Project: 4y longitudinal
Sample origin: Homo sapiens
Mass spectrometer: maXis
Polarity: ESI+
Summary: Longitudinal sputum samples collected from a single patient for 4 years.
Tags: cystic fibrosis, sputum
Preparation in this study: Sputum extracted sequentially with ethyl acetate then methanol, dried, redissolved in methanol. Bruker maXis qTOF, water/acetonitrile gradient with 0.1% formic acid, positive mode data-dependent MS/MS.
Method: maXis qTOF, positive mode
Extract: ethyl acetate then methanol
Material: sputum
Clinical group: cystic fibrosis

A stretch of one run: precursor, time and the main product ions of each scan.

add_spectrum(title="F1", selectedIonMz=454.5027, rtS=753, ions=[
    (141.1241,29),
    (157.1421,18),
    (158.9586,42),
    (179.0610,24),
    (199.2319,20),
    (200.9576,24),
    (202.2126,44),
    (208.9433,23),
    (224.0931,20),
    (226.2509,41),
    (230.2521,29),
    (231.0673,19),
    (231.8485,12),
    (251.1310,34),
    (258.2773,28),
    (268.3035,23),
    (282.3184,17),
    (283.2612,29),
    (283.3349,21),
    (320.1390,12),
    (385.1606,26),
    (391.1862,15),
    (412.8966,15),
    (427.5094,18),
    (436.4904,58),
    (437.4923,26),
    (438.4919,19),
    (454.5026,100)
])

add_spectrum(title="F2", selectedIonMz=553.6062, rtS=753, ions=[
    (141.9576,10),
    (145.9626,9),
    (158.9672,10),
    (173.0248,12),
    (200.9491,9),
    (216.9219,24),
    (218.9214,10),
    (226.9597,18),
    (249.1511,8),
    (254.2861,13),
    (265.9740,11),
    (268.3039,13),
    (271.3180,9),
    (282.3275,9),
    (294.9521,8),
    (298.9165,10),
    (313.1719,9),
    (313.1976,11),
    (399.2057,9),
    (464.5219,10),
    (508.5471,100),
    (509.5511,52),
    (510.5508,20),
    (520.8535,11),
    (550.3328,10),
    (550.6292,9),
    (551.2764,8),
    (551.6378,14)
])

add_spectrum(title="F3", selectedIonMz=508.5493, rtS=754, ions=[
    (130.1263,2),
    (137.0612,1),
    (158.9686,2),
    (195.9782,1),
    (230.9312,1),
    (239.2400,2),
    (239.9639,2),
    (240.2693,1),
    (243.9357,2),
    (256.2646,3),
    (256.3077,1),
    (284.2871,2),
    (295.1504,2),
    (310.9124,2),
    (325.2119,1),
    (332.8833,2),
    (336.7690,2),
    (371.1647,3),
    (387.2364,1),
    (448.2770,1),
    (469.3388,1),
    (502.9152,2),
    (504.4696,1),
    (505.8383,2),
    (506.0801,1),
    (506.3398,2),
    (506.8953,1),
    (508.5496,100)
])

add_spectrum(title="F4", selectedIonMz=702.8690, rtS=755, ions=[
    (132.9902,5),
    (150.1284,6),
    (158.0165,6),
    (158.9682,8),
    (164.1466,5),
    (184.0737,5),
    (190.1601,5),
    (193.0886,4),
    (226.9532,100),
    (226.9874,5),
    (227.9621,4),
    (228.9725,5),
    (237.1115,4),
    (294.9453,14),
    (295.9853,4),
    (306.2035,4),
    (311.0212,5),
    (337.2732,4),
    (340.9050,4),
    (362.9284,53),
    (363.9388,5),
    (430.9107,23),
    (432.9128,6),
    (433.3229,4),
    (434.8970,5),
    (544.2244,5),
    (572.8331,5),
    (637.8560,5)
])

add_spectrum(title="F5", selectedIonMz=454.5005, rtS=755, ions=[
    (135.0046,13),
    (160.9774,12),
    (198.2207,17),
    (199.2234,13),
    (202.2377,15),
    (206.9288,13),
    (212.2330,14),
    (214.2586,16),
    (226.2560,33),
    (226.9533,13),
    (227.2584,16),
    (230.2452,34),
    (254.2852,45),
    (255.2923,15),
    (258.2885,25),
    (269.3057,14),
    (283.3215,18),
    (286.1188,17),
    (301.1435,13),
    (318.0060,13),
    (372.1516,16),
    (385.1791,14),
    (385.2338,13),
    (399.2495,13),
    (436.5146,15),
    (437.5108,31),
    (452.5387,17),
    (454.5020,100)
])

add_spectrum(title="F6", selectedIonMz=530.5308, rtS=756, ions=[
    (158.9611,12),
    (191.0338,4),
    (195.0988,4),
    (226.9507,5),
    (227.9558,5),
    (230.9250,4),
    (255.9402,4),
    (271.0886,5),
    (315.9049,3),
    (316.2304,3),
    (329.0996,3),
    (329.2043,4),
    (330.2487,4),
    (333.1266,4),
    (342.2549,4),
    (342.9438,3),
    (348.8920,3),
    (366.9027,5),
    (398.8718,3),
    (415.2455,3),
    (417.2717,3),
    (488.4838,3),
    (489.4819,4),
    (511.3949,5),
    (528.2468,3),
    (528.3934,3),
    (528.9697,3),
    (530.5289,100)
])

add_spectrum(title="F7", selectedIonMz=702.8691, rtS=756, ions=[
    (150.1293,7),
    (158.9650,12),
    (159.0063,3),
    (159.9678,3),
    (172.9803,3),
    (184.0775,6),
    (193.0803,3),
    (197.9921,4),
    (226.9535,100),
    (227.2412,4),
    (227.9551,7),
    (228.0059,3),
    (228.9585,7),
    (253.0110,3),
    (294.9427,10),
    (352.9236,3),
    (362.9294,24),
    (430.9133,7),
    (431.9311,3),
    (447.2663,3),
    (699.4825,3),
    (700.7252,4)
])

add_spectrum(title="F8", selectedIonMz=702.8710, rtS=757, ions=[
    (129.9902,5),
    (158.9637,6),
    (184.0750,3),
    (216.9283,4),
    (218.9244,3),
    (226.9533,100),
    (227.9560,12),
    (258.9302,4),
    (277.1779,4),
    (294.9389,13),
    (296.9482,3),
    (341.1623,3),
    (357.1596,3),
    (362.9284,32),
    (386.2814,3),
    (420.8910,5),
    (430.9179,12),
    (462.8746,4),
    (532.5139,3),
    (567.8853,4),
    (631.2684,3),
    (700.4355,4)
])

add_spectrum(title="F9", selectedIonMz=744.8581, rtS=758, ions=[
    (158.9661,23),
    (159.0439,27),
    (184.0749,59),
    (226.9538,100),
    (240.1928,23),
    (265.9654,26),
    (298.9991,21),
    (335.2149,22),
    (336.9337,83),
    (362.9304,29),
    (378.9162,22),
    (401.9425,30),
    (404.9207,39),
    (405.9212,25),
    (430.9140,61),
    (446.9170,21),
    (469.9301,58),
    (472.9034,57),
    (473.9158,24),
    (474.9454,21),
    (492.8438,22),
    (531.5453,24),
    (540.8867,49),
    (542.9113,23),
    (605.5447,23),
    (605.5760,37),
    (650.8848,25),
    (683.6768,23)
])

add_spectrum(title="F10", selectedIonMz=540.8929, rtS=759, ions=[
    (106.9516,17),
    (129.9888,16),
    (135.0046,53),
    (158.9648,15),
    (197.9753,10),
    (200.9536,100),
    (201.9519,16),
    (202.9912,21),
    (203.0337,13),
    (226.9540,16),
    (230.9221,12),
    (254.2821,10),
    (265.9671,12),
    (268.3039,12),
    (270.9835,11),
    (271.0886,13),
    (282.3074,13),
    (283.3114,18),
    (286.3242,12),
    (287.2342,16),
    (292.9083,12),
    (310.9440,15),
    (383.2715,10),
    (479.5475,15),
    (492.5478,13),
    (520.4267,10),
    (520.5765,11),
    (538.6007,42)
])

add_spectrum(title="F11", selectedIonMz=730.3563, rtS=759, ions=[
    (100.9581,13),
    (119.0877,13),
    (129.9902,13),
    (174.9358,14),
    (197.9725,12),
    (225.0982,13),
    (226.9530,100),
    (247.1697,15),
    (253.2929,13),
    (265.9708,15),
    (270.0214,17),
    (279.2294,16),
    (300.9259,12),
    (318.8726,12),
    (333.9444,16),
    (339.2908,17),
    (340.2842,17),
    (428.8643,14),
    (441.3011,14),
    (458.8647,15),
    (502.8706,12),
    (587.5378,14),
    (649.8546,14),
    (685.4357,22),
    (686.4491,39),
    (727.4499,26),
    (728.4647,13),
    (730.3543,19)
])

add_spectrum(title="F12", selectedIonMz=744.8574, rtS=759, ions=[
    (158.9586,27),
    (184.0757,51),
    (189.0584,27),
    (200.9510,48),
    (221.1148,27),
    (226.9523,70),
    (228.9635,34),
    (237.1145,27),
    (265.9846,33),
    (312.9370,27),
    (336.9261,67),
    (337.9351,35),
    (344.3272,26),
    (382.3019,27),
    (398.2520,28),
    (401.9351,29),
    (404.9181,78),
    (430.9170,59),
    (437.2259,32),
    (469.9319,56),
    (472.9102,77),
    (474.9472,100),
    (540.9006,30),
    (605.5583,64),
    (610.8794,29),
    (643.8312,33),
    (648.9011,35),
    (742.5974,30)
])
